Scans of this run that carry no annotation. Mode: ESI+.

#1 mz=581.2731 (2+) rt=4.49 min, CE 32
84.045 <388>
84.081 <177>
101.071 <196>
102.055 <237>
110.072 <149>
124.039 <133>
129.102 <317>
130.050 <616>
141.066 <442>
147.077 <999>
159.077 <507>
187.072 <386>
199.072 <113>
217.082 <236>
226.121 <132>
234.109 <773>
239.152 <147>
240.137 <143>
244.131 <120>
272.125 <155>
355.162 <134>
488.243 <218>
576.298 <144>
581.275 <337>
704.353 <203>
928.442 <281>
975.456 <127>
1015.464 <135>

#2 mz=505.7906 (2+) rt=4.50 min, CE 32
70.065 <35>
84.044 <17>
84.081 <139>
86.096 <17>
116.071 <72>
129.102 <339>
130.106 <17>
139.087 <18>
141.102 <17>
197.102 <20>
214.125 <22>
216.135 <15>
222.124 <36>
240.135 <38>
386.223 <39>
391.715 <29>
434.259 <42>
434.765 <16>
442.279 <80>
448.255 <41>
457.269 <30>
496.788 <17>
497.287 <19>
505.791 <999>
570.368 <28>
657.397 <17>
771.451 <43>
772.455 <14>

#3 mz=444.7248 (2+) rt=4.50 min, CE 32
70.065 <150>
72.081 <513>
84.044 <999>
84.081 <308>
86.096 <222>
88.040 <120>
101.071 <168>
102.056 <176>
106.050 <308>
110.072 <557>
126.055 <194>
129.066 <83>
129.103 <541>
136.076 <134>
156.077 <121>
181.062 <171>
193.083 <71>
201.122 <114>
227.067 <92>
240.133 <94>
337.152 <240>
355.163 <112>
361.207 <82>
472.241 <83>
530.952 <98>
552.698 <76>
553.771 <89>
561.703 <118>

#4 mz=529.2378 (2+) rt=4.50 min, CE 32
84.045 <203>
84.081 <77>
86.097 <161>
101.071 <84>
102.055 <78>
110.071 <352>
112.087 <76>
129.103 <130>
130.051 <71>
147.076 <72>
408.703 <80>
414.697 <62>
423.706 <119>
424.206 <56>
465.244 <250>
465.742 <134>
471.239 <135>
471.737 <75>
480.249 <999>
480.751 <385>
497.250 <49>
513.750 <58>
513.986 <108>
518.234 <198>
518.492 <241>
518.746 <157>
524.995 <103>
525.245 <78>

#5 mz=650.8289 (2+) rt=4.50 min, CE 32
106.050 <48>
129.102 <235>
145.061 <59>
157.098 <64>
175.072 <44>
185.092 <88>
186.088 <39>
193.082 <65>
214.082 <36>
222.123 <43>
224.102 <40>
232.093 <54>
240.136 <69>
242.115 <41>
329.147 <55>
416.175 <40>
434.188 <348>
435.192 <43>
547.270 <42>
569.302 <60>
598.310 <67>
598.807 <33>
641.821 <78>
642.316 <45>
650.828 <999>
754.379 <53>
867.471 <238>
868.468 <80>

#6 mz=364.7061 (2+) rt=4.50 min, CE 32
70.066 <74>
82.065 <20>
84.045 <55>
86.096 <56>
102.055 <34>
110.060 <60>
112.088 <53>
115.086 <24>
128.071 <87>
166.114 <66>
175.118 <34>
193.131 <17>
222.655 <71>
230.635 <76>
257.116 <27>
286.643 <43>
287.178 <112>
287.677 <30>
299.159 <16>
299.653 <25>
308.164 <361>
308.666 <86>
314.192 <32>
326.176 <17>
343.187 <61>
356.193 <44>
364.706 <999>
427.273 <21>

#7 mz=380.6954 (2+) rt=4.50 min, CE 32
55.055 <56>
72.081 <999>
84.045 <43>
84.081 <138>
85.040 <48>
88.039 <224>
101.071 <69>
118.086 <98>
127.051 <74>
129.102 <543>
139.086 <41>
145.061 <121>
157.097 <49>
173.056 <146>
209.092 <59>
222.124 <65>
226.119 <206>
239.151 <180>
240.133 <187>
244.130 <77>
272.124 <89>
294.670 <67>
355.161 <85>
361.206 <103>
372.190 <57>
471.257 <106>
472.243 <145>
489.269 <117>

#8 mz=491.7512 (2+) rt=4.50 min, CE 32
70.065 <64>
72.081 <867>
84.045 <47>
84.081 <59>
110.071 <364>
115.087 <38>
129.103 <57>
156.077 <356>
171.150 <412>
172.150 <36>
187.110 <70>
199.145 <98>
215.104 <39>
239.151 <69>
314.170 <46>
335.168 <115>
392.681 <45>
442.217 <110>
486.271 <34>
491.753 <999>
514.266 <46>
532.278 <43>
647.301 <45>
669.333 <136>
784.359 <240>
785.372 <64>
827.418 <43>
883.393 <32>

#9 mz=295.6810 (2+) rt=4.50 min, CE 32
84.045 <83>
84.081 <576>
85.028 <74>
86.097 <146>
110.071 <168>
115.051 <25>
130.087 <120>
156.078 <109>
192.100 <31>
222.161 <52>
241.162 <54>
242.170 <337>
242.670 <87>
250.168 <265>
250.671 <95>
263.676 <32>
264.165 <576>
264.230 <27>
264.666 <158>
272.678 <122>
273.173 <198>
273.680 <67>
295.681 <999>
306.206 <392>
307.208 <67>
415.271 <60>
435.287 <99>
461.271 <55>

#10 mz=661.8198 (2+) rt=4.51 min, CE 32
110.071 <10>
129.102 <126>
145.061 <10>
222.125 <17>
240.135 <21>
272.085 <12>
359.120 <12>
434.190 <12>
456.170 <55>
542.247 <14>
569.277 <17>
609.298 <18>
609.800 <12>
618.299 <15>
644.314 <10>
652.811 <29>
653.309 <26>
661.820 <999>
667.308 <12>
748.371 <11>
754.338 <59>
755.337 <14>
861.456 <28>
867.479 <10>
882.431 <18>
889.440 <11>
969.475 <10>
1083.518 <22>

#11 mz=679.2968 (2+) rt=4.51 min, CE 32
96.045 <19>
101.071 <32>
102.055 <48>
106.050 <30>
124.040 <35>
129.103 <44>
141.066 <103>
145.061 <18>
159.077 <110>
187.072 <58>
193.082 <25>
216.098 <19>
324.081 <27>
355.161 <22>
430.156 <31>
442.191 <24>
478.277 <20>
528.751 <77>
529.232 <80>
550.260 <25>
586.265 <88>
586.764 <32>
644.252 <24>
670.289 <34>
670.789 <32>
679.297 <999>
772.343 <20>
900.405 <23>

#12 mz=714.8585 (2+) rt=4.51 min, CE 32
101.071 <109>
129.103 <477>
130.050 <137>
147.076 <168>
157.098 <76>
222.126 <75>
226.120 <92>
228.136 <66>
234.111 <87>
239.150 <326>
240.134 <387>
244.131 <83>
257.159 <183>
272.127 <85>
355.163 <82>
400.189 <66>
528.281 <65>
562.246 <225>
568.246 <83>
586.248 <170>
643.317 <62>
696.333 <73>
697.327 <80>
705.226 <127>
705.751 <97>
714.849 <999>
867.473 <205>
868.474 <62>

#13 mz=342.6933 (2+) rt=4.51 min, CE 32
66.154 <97>
74.321 <106>
76.722 <101>
84.045 <224>
84.081 <101>
86.098 <142>
134.375 <105>
135.849 <100>
286.153 <503>
286.650 <155>
313.168 <138>
342.695 <999>
457.295 <127>

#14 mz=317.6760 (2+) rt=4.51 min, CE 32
52.207 <83>
60.081 <136>
71.049 <295>
80.814 <87>
84.044 <102>
85.029 <999>
86.096 <102>
110.071 <193>
117.792 <93>
130.050 <220>
139.053 <91>
139.075 <486>
156.077 <110>
203.629 <132>
225.085 <108>
232.118 <399>
241.108 <612>
245.150 <94>
271.090 <155>
294.672 <198>
299.202 <124>
317.672 <581>

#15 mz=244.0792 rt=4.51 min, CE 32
72.081 <54>
84.044 <71>
86.096 <47>
114.066 <52>
226.068 <89>
229.929 <61>
230.003 <79>
244.077 <999>

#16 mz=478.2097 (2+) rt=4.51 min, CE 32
72.081 <337>
84.044 <401>
84.081 <332>
86.097 <112>
101.071 <201>
102.055 <360>
110.071 <999>
124.040 <173>
129.103 <269>
141.066 <472>
159.077 <410>
185.091 <184>
186.094 <78>
187.073 <158>
302.784 <160>
375.241 <82>
403.685 <105>
456.215 <506>
456.710 <133>
609.823 <124>
674.641 <92>

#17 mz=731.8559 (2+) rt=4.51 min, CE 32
110.072 <999>
129.102 <88>
136.076 <115>
159.626 <63>
164.118 <95>
209.144 <125>
237.126 <289>
238.129 <66>
253.092 <80>
301.129 <90>
402.179 <174>
434.188 <70>
625.324 <63>
643.295 <397>
643.627 <299>
643.974 <133>
722.850 <152>
725.681 <116>
725.994 <186>
726.326 <96>
846.357 <112>
846.881 <103>
895.908 <86>
896.398 <110>
964.471 <70>
964.909 <134>
1360.984 <66>

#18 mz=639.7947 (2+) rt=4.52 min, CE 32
101.071 <535>
102.056 <229>
106.050 <560>
110.071 <689>
129.103 <664>
175.072 <448>
181.061 <332>
193.083 <936>
199.070 <218>
216.097 <551>
226.117 <197>
227.066 <349>
240.137 <218>
286.102 <193>
303.125 <215>
337.149 <522>
355.161 <999>
383.159 <319>
557.775 <221>
558.279 <216>
578.758 <214>
587.273 <208>
630.807 <189>
631.295 <199>
750.346 <195>
754.330 <373>
853.399 <334>
871.410 <249>

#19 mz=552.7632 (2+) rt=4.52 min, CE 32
83.061 <100>
84.044 <314>
84.081 <270>
86.097 <241>
101.071 <173>
102.056 <119>
110.072 <999>
112.113 <124>
129.066 <67>
129.102 <318>
129.140 <184>
130.050 <184>
136.076 <99>
147.078 <261>
202.125 <115>
226.119 <88>
234.111 <135>
240.136 <83>
302.795 <72>
337.157 <94>
355.160 <159>
479.340 <79>
535.251 <83>
539.266 <95>
539.522 <110>
539.760 <84>
543.754 <130>
631.303 <77>

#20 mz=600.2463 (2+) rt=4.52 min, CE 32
84.045 <415>
84.081 <229>
86.096 <229>
101.070 <178>
110.072 <999>
126.055 <382>
129.101 <344>
130.049 <106>
136.076 <189>
147.075 <226>
156.078 <128>
187.145 <98>
201.124 <95>
251.152 <87>
302.806 <127>
343.618 <115>
596.265 <122>
596.525 <113>
650.634 <118>
696.303 <148>
734.007 <144>
752.003 <109>
767.680 <169>
787.685 <112>
793.381 <157>
793.702 <146>
796.940 <178>
797.434 <194>

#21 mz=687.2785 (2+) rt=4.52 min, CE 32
101.071 <23>
102.055 <21>
129.102 <38>
141.066 <35>
159.077 <30>
216.098 <22>
440.690 <22>
484.216 <23>
493.215 <33>
505.733 <18>
519.220 <17>
527.730 <20>
536.733 <152>
537.234 <54>
585.242 <36>
585.740 <22>
591.254 <21>
594.247 <176>
594.746 <63>
625.760 <18>
634.754 <29>
643.760 <28>
647.768 <16>
669.270 <19>
669.756 <43>
678.275 <116>
678.774 <74>
687.280 <999>

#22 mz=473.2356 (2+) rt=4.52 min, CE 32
72.081 <917>
84.044 <443>
84.081 <349>
87.056 <263>
96.045 <135>
101.072 <189>
102.056 <309>
110.071 <382>
118.086 <279>
124.040 <228>
129.102 <722>
141.066 <739>
159.077 <999>
172.072 <311>
187.072 <594>
226.120 <211>
233.114 <189>
239.151 <307>
240.133 <316>
271.141 <189>
337.153 <142>
361.208 <278>
380.202 <181>
464.221 <140>
464.730 <134>
471.258 <152>
489.267 <162>
759.398 <244>

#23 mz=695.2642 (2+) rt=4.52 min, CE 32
101.071 <80>
102.055 <74>
129.103 <145>
141.066 <129>
159.077 <134>
187.072 <89>
216.098 <98>
436.094 <47>
544.718 <76>
564.203 <51>
590.224 <59>
599.231 <56>
602.237 <129>
602.736 <59>
633.741 <50>
642.742 <117>
643.250 <63>
651.749 <73>
664.265 <51>
670.747 <50>
671.247 <53>
677.250 <147>
677.760 <80>
679.750 <70>
680.255 <62>
686.261 <283>
686.748 <147>
695.266 <999>

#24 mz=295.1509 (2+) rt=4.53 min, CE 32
60.045 <114>
69.070 <89>
84.045 <898>
86.097 <999>
87.055 <220>
101.071 <200>
105.067 <74>
115.050 <297>
129.066 <138>
132.102 <361>
184.072 <132>
197.129 <194>
198.088 <156>
201.098 <141>
202.082 <111>
216.098 <128>
226.612 <70>
240.098 <90>
243.134 <125>
246.116 <208>
246.617 <57>
255.121 <222>
263.634 <109>
283.105 <101>
312.130 <169>
313.115 <126>
330.143 <75>
423.167 <82>

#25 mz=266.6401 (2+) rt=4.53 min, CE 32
69.071 <116>
74.132 <67>
82.172 <80>
84.044 <659>
86.096 <999>
96.650 <60>
99.056 <105>
101.071 <527>
117.067 <152>
120.081 <248>
127.051 <164>
129.067 <200>
132.103 <140>
145.062 <189>
197.128 <156>
217.606 <85>
219.503 <82>
226.613 <190>
235.125 <198>
240.099 <138>
242.095 <95>
255.111 <134>
308.157 <79>
366.144 <88>
418.582 <70>

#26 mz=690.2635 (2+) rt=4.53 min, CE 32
110.072 <406>
129.102 <292>
141.066 <330>
159.076 <390>
187.071 <259>
324.082 <326>
355.160 <180>
434.080 <213>
529.225 <355>
539.740 <382>
588.231 <236>
597.250 <785>
597.740 <354>
645.235 <167>
654.249 <254>
654.748 <175>
663.248 <342>
663.745 <266>
672.254 <418>
672.759 <398>
680.795 <171>
681.263 <999>
681.762 <563>
851.344 <217>
886.328 <187>
904.335 <174>
928.450 <187>
1056.493 <262>

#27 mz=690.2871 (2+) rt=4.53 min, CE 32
101.071 <29>
102.055 <35>
110.071 <95>
129.102 <61>
141.066 <78>
159.077 <67>
187.071 <47>
324.085 <65>
355.160 <32>
434.077 <44>
529.223 <74>
539.742 <92>
550.254 <31>
588.237 <45>
588.731 <29>
597.247 <159>
597.742 <69>
654.237 <56>
654.756 <37>
663.248 <73>
663.753 <44>
672.251 <88>
672.754 <70>
681.264 <187>
681.763 <110>
690.284 <999>
851.359 <37>
1056.511 <37>

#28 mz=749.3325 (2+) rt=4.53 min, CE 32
105.066 <144>
106.050 <191>
129.102 <140>
141.066 <303>
159.077 <356>
175.072 <154>
181.061 <133>
187.072 <257>
193.082 <329>
210.114 <132>
216.098 <443>
268.092 <135>
286.102 <122>
303.130 <227>
321.139 <144>
408.172 <183>
635.284 <122>
644.289 <180>
687.808 <202>
701.317 <141>
722.321 <318>
722.807 <184>
731.326 <313>
731.819 <198>
740.330 <999>
740.815 <483>
749.336 <446>
1072.484 <128>

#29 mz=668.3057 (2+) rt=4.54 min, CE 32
101.071 <448>
102.055 <299>
106.050 <403>
129.103 <455>
141.066 <578>
159.077 <734>
175.071 <303>
187.072 <518>
193.082 <982>
216.098 <565>
226.119 <289>
239.150 <241>
244.130 <212>
303.132 <239>
355.161 <348>
575.269 <208>
606.780 <212>
615.790 <383>
616.283 <234>
650.308 <236>
659.302 <364>
659.800 <361>
668.309 <999>
742.372 <205>
878.412 <222>
928.437 <486>
1015.463 <253>
1143.528 <250>

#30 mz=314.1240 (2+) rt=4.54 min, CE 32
72.081 <114>
84.044 <85>
86.097 <597>
118.086 <110>
141.101 <69>
152.071 <99>
155.544 <64>
161.545 <68>
169.098 <72>
170.550 <230>
226.068 <78>
227.046 <59>
227.138 <72>
234.579 <258>
235.072 <493>
235.572 <81>
248.577 <152>
249.070 <227>
257.582 <917>
258.084 <140>
297.147 <129>
305.611 <88>
310.084 <73>
314.123 <999>
338.077 <73>
369.120 <100>
484.144 <93>
514.159 <83>

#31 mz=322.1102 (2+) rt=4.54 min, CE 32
84.044 <455>
86.097 <849>
87.055 <165>
101.071 <470>
115.050 <114>
132.102 <177>
169.531 <172>
178.536 <142>
214.055 <317>
219.046 <104>
225.048 <88>
234.056 <107>
239.045 <84>
242.566 <895>
243.067 <198>
247.558 <134>
256.563 <999>
257.062 <204>
297.031 <108>
313.107 <90>
313.598 <247>
314.100 <97>
322.111 <594>
326.053 <127>
338.055 <113>
354.049 <584>
366.048 <183>
384.059 <80>

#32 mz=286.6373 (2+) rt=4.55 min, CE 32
60.045 <141>
69.070 <145>
84.045 <999>
86.097 <985>
87.055 <227>
101.071 <85>
115.051 <282>
129.066 <163>
132.102 <188>
184.071 <141>
197.129 <290>
198.089 <124>
199.072 <77>
201.098 <139>
202.082 <107>
216.097 <102>
226.609 <70>
240.098 <125>
243.136 <132>
246.116 <320>
246.618 <91>
255.121 <223>
263.635 <76>
283.104 <189>
312.129 <127>
313.116 <132>
395.193 <79>
423.164 <112>

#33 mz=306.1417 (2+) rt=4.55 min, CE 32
84.045 <202>
86.096 <999>
87.055 <518>
101.072 <213>
115.050 <477>
132.102 <364>
197.130 <89>
198.086 <86>
216.099 <85>
218.086 <94>
221.055 <80>
226.594 <162>
227.089 <100>
240.592 <216>
242.152 <86>
243.136 <125>
283.138 <145>
288.622 <112>
297.131 <151>
297.622 <135>
312.128 <84>
371.192 <81>
384.150 <194>
441.173 <83>
452.188 <238>
480.190 <350>
481.186 <115>
497.238 <323>

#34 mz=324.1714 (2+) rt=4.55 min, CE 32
56.050 <232>
70.065 <271>
74.060 <980>
84.045 <792>
86.096 <477>
101.071 <210>
102.055 <166>
115.087 <117>
116.070 <217>
132.102 <145>
140.071 <190>
175.117 <164>
185.092 <197>
203.103 <617>
231.098 <265>
236.092 <125>
244.562 <167>
258.560 <121>
284.642 <145>
286.153 <122>
288.203 <115>
304.160 <331>
315.593 <167>
417.246 <999>
418.246 <119>
433.202 <206>
546.287 <425>
547.288 <132>

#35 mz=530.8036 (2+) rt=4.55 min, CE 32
84.081 <192>
86.097 <375>
88.039 <83>
110.071 <937>
129.102 <423>
141.102 <89>
156.077 <433>
156.103 <70>
183.113 <86>
201.123 <999>
229.119 <208>
251.151 <53>
266.161 <83>
267.111 <53>
344.145 <64>
455.253 <74>
492.952 <79>
499.270 <55>
525.285 <144>
525.619 <109>
530.806 <222>
532.808 <141>
589.350 <93>
624.870 <109>
682.380 <429>
682.875 <135>
718.892 <51>
799.440 <50>

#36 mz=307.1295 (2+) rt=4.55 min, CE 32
84.045 <345>
86.096 <999>
87.056 <521>
87.100 <160>
115.050 <599>
132.102 <568>
210.067 <381>
218.580 <680>
227.094 <153>
232.577 <673>
241.096 <168>
241.591 <576>
255.099 <176>
260.609 <371>
261.104 <125>
266.607 <146>
274.605 <205>
275.614 <203>
283.611 <467>
284.106 <123>
289.612 <416>
298.127 <219>
298.620 <236>
307.132 <308>
395.152 <187>
481.184 <170>
482.156 <127>
498.233 <169>

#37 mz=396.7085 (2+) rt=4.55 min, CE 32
58.382 <44>
60.044 <224>
72.081 <539>
75.473 <54>
84.045 <244>
84.081 <267>
86.096 <432>
88.039 <96>
102.055 <58>
106.050 <425>
110.072 <390>
127.086 <96>
129.102 <348>
130.050 <125>
136.076 <168>
142.086 <121>
148.060 <49>
169.096 <47>
187.108 <999>
187.144 <72>
188.111 <68>
215.102 <152>
216.134 <54>
578.309 <185>

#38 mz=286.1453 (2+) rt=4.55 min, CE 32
60.045 <103>
69.070 <131>
84.044 <967>
86.097 <999>
87.055 <216>
101.071 <119>
115.050 <275>
129.066 <171>
132.103 <182>
184.073 <143>
197.128 <298>
198.090 <115>
199.072 <107>
201.099 <134>
202.084 <111>
216.099 <126>
226.610 <84>
240.098 <86>
243.134 <146>
246.116 <497>
254.628 <95>
255.121 <268>
283.102 <175>
308.157 <77>
309.123 <80>
312.132 <154>
313.117 <201>
423.158 <93>

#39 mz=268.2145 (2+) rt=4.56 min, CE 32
58.066 <241>
72.081 <66>
81.070 <347>
84.081 <246>
98.097 <108>
99.081 <308>
112.112 <534>
129.139 <92>
136.062 <522>
136.317 <48>
172.573 <60>
198.579 <50>
201.660 <126>
210.173 <117>
213.163 <78>
219.136 <70>
220.994 <61>
250.697 <184>
251.200 <80>
253.878 <107>
259.210 <165>
259.703 <637>
260.202 <153>
268.215 <999>
351.699 <94>
407.288 <113>
419.340 <110>
440.823 <65>

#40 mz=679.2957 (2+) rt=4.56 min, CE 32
101.071 <17>
102.055 <23>
106.050 <18>
124.040 <16>
129.102 <25>
141.066 <59>
159.077 <69>
187.072 <58>
193.084 <14>
412.178 <12>
430.159 <27>
442.191 <15>
478.277 <14>
528.753 <37>
529.227 <58>
550.261 <13>
586.265 <45>
586.763 <20>
626.763 <19>
644.247 <18>
661.779 <15>
670.289 <24>
670.788 <21>
679.296 <999>
772.347 <17>
829.383 <16>
851.345 <20>
900.408 <24>

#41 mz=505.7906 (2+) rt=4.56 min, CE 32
70.065 <61>
72.081 <98>
84.045 <334>
84.081 <320>
86.097 <159>
101.071 <172>
106.050 <47>
110.072 <398>
116.071 <68>
129.102 <652>
130.050 <84>
136.076 <186>
155.081 <230>
159.077 <49>
167.093 <90>
183.076 <132>
195.087 <76>
240.138 <55>
302.814 <61>
311.135 <111>
438.881 <49>
442.279 <72>
457.255 <48>
499.905 <103>
500.238 <66>
505.787 <999>
538.273 <110>
771.424 <50>

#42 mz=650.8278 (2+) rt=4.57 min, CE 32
101.071 <199>
110.071 <999>
129.102 <425>
136.087 <219>
141.066 <122>
157.060 <196>
159.076 <219>
164.082 <312>
187.072 <127>
187.147 <124>
216.097 <115>
263.148 <119>
355.136 <111>
424.190 <119>
434.187 <178>
444.079 <100>
580.268 <181>
598.293 <158>
638.811 <152>
641.781 <199>
642.295 <246>
846.368 <206>
868.421 <144>

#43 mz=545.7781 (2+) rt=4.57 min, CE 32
84.045 <31>
86.061 <23>
86.096 <20>
102.055 <23>
110.071 <72>
112.087 <20>
125.071 <53>
130.051 <21>
136.076 <26>
143.082 <46>
147.076 <36>
155.083 <21>
171.077 <31>
173.092 <78>
175.120 <24>
183.077 <46>
201.086 <36>
222.657 <21>
474.231 <100>
474.728 <46>
489.240 <147>
489.741 <47>
530.774 <246>
531.272 <103>
536.768 <24>
537.266 <22>
545.779 <999>
873.440 <22>

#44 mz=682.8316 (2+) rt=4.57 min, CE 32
102.055 <32>
110.071 <146>
112.086 <12>
129.066 <25>
136.075 <15>
147.077 <37>
156.077 <18>
157.061 <19>
171.077 <10>
175.072 <22>
244.094 <10>
319.140 <26>
372.718 <22>
437.237 <15>
467.224 <11>
532.770 <32>
533.272 <13>
578.298 <26>
578.803 <14>
592.296 <51>
592.790 <25>
601.301 <52>
601.793 <23>
673.829 <25>
674.318 <41>
674.822 <15>
682.833 <999>
1029.511 <12>

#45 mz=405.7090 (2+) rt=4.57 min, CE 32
84.045 <105>
84.081 <210>
86.096 <483>
87.056 <177>
95.061 <137>
101.072 <76>
110.072 <242>
129.102 <333>
136.088 <549>
140.071 <61>
164.081 <294>
212.095 <77>
275.115 <76>
292.140 <205>
293.145 <84>
302.800 <88>
309.167 <94>
309.656 <190>
318.166 <87>
318.664 <129>
327.174 <212>
361.205 <128>
375.200 <153>
375.699 <98>
383.715 <999>
384.217 <322>
521.282 <84>
528.741 <70>

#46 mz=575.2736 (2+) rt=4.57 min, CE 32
84.045 <638>
84.081 <290>
101.071 <701>
105.066 <153>
106.050 <540>
129.102 <442>
145.061 <128>
157.061 <167>
173.056 <209>
175.072 <404>
187.108 <131>
193.082 <999>
198.087 <145>
216.098 <379>
226.119 <297>
227.103 <139>
239.150 <162>
240.137 <183>
244.130 <318>
272.124 <306>
303.130 <177>
355.163 <186>
400.182 <144>
470.231 <140>
522.753 <164>
742.372 <247>
829.409 <129>
957.472 <142>

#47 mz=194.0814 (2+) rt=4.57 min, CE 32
58.507 <86>
72.081 <182>
72.937 <120>
84.960 <295>
87.945 <104>
103.940 <363>
121.545 <171>
121.950 <123>
129.955 <142>
135.047 <841>
144.055 <600>
147.966 <999>
148.112 <104>
149.060 <104>
159.419 <86>
165.977 <306>
175.698 <87>
176.070 <120>
179.959 <156>
185.075 <162>
194.082 <481>
204.297 <94>
268.328 <110>
288.085 <119>
309.773 <103>

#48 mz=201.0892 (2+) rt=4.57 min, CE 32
72.081 <212>
84.044 <71>
84.960 <187>
86.097 <118>
108.958 <84>
121.545 <152>
126.045 <95>
130.550 <102>
135.050 <484>
136.932 <100>
144.055 <575>
144.998 <153>
154.942 <131>
154.967 <91>
155.038 <189>
156.100 <71>
159.014 <999>
171.078 <118>
172.953 <116>
173.049 <627>
182.905 <70>
185.075 <380>
186.965 <125>
187.021 <322>
191.059 <133>
194.082 <492>
194.583 <81>
288.089 <114>

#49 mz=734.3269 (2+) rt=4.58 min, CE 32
101.071 <201>
102.055 <129>
105.066 <121>
106.050 <159>
129.102 <150>
141.066 <256>
159.077 <320>
175.071 <140>
179.118 <109>
187.071 <215>
193.082 <284>
216.097 <433>
226.118 <112>
237.086 <109>
268.092 <116>
303.129 <200>
408.172 <142>
611.269 <145>
654.788 <174>
698.796 <125>
701.304 <150>
707.312 <999>
707.800 <397>
716.307 <204>
725.330 <263>
725.819 <136>
734.334 <778>
1006.432 <137>

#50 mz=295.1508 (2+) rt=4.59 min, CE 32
68.145 <228>
84.045 <764>
86.096 <999>
132.102 <388>
208.886 <240>
218.869 <423>
263.635 <236>

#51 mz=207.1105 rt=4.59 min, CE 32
207.111 <999>

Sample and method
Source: Homo sapiens
Mass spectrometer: Thermo Q Exactive HF-X Orbitrap
Study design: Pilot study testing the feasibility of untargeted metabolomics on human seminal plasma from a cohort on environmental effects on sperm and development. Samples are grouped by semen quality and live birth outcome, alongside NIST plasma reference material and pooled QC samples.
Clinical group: low semen quality
Material: seminal plasma
Birth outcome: Live birth
Run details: seminal quality: LSQ
Title: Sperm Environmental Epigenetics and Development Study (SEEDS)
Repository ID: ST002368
